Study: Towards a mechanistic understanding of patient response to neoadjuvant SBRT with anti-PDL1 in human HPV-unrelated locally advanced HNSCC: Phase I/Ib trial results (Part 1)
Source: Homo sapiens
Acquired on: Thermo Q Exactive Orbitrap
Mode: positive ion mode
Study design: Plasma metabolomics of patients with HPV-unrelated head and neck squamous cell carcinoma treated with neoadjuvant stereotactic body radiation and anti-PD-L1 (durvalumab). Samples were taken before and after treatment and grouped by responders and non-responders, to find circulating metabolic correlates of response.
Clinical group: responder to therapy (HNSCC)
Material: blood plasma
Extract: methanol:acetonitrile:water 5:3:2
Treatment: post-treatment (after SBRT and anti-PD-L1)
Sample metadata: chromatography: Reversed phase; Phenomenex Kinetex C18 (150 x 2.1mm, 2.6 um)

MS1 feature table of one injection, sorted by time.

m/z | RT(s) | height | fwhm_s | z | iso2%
170.081 | 172 | 6.2e3 | 3 | - | -
127.061 | 172 | 5.5e3 | 2 | - | -
172.956 | 172 | 6.6e3 | 3 | - | -
80.949 | 173 | 7.9e4 | 34 | - | -
268.263 | 173 | 2.2e4 | 3 | - | -
96.922 | 173 | 1.3e4 | 4 | - | -
542.321 | 173 | 1.2e4 | 30 | - | -
366.336 | 173 | 1.1e4 | 6 | - | -
794.604 | 173 | 9.5e3 | 11 | - | -
89.507 | 173 | 8.0e3 | 2 | - | -
112.896 | 174 | 1.6e4 | 3 | - | -
122.925 | 174 | 1.5e4 | 5 | - | -
281.165 | 174 | 1.0e4 | 17 | - | -
796.524 | 174 | 8.8e3 | 3 | - | -
496.420 | 174 | 8.2e3 | 3 | - | -
155.118 | 174 | 7.0e3 | 4 | - | -
178.072 | 174 | 5.7e3 | 4 | - | -
256.263 | 174 | 1.5e4 | 3 | - | -
234.098 | 174 | 7.8e3 | 5 | - | -
114.079 | 174 | 7.5e3 | 6 | - | -
75.032 | 174 | 7.0e3 | 6 | - | -
119.082 | 174 | 1.8e4 | 12 | - | -
73.077 | 174 | 1.4e4 | 7 | - | -
103.087 | 174 | 1.3e4 | 8 | - | -
233.138 | 174 | 1.0e4 | 9 | - | -
137.107 | 174 | 8.5e3 | 6 | - | -
100.087 | 174 | 7.9e3 | 3 | - | -
99.044 | 174 | 7.8e3 | 7 | - | -
236.998 | 174 | 7.4e3 | 18 | - | -
100.053 | 174 | 6.7e3 | 2 | - | -
85.068 | 175 | 1.9e4 | 13 | - | -
89.035 | 175 | 7.4e3 | 3 | - | -
154.093 | 175 | 5.5e3 | 5 | - | -
113.060 | 175 | 2.8e4 | 5 | - | -
282.279 | 175 | 1.6e4 | 5 | - | -
83.041 | 175 | 1.2e4 | 2 | - | -
83.486 | 176 | 1.8e4 | 2 | - | -
223.988 | 176 | 1.4e4 | 10 | - | -
744.552 | 176 | 8.4e3 | 5 | - | -
795.571 | 176 | 8.2e3 | 3 | - | -
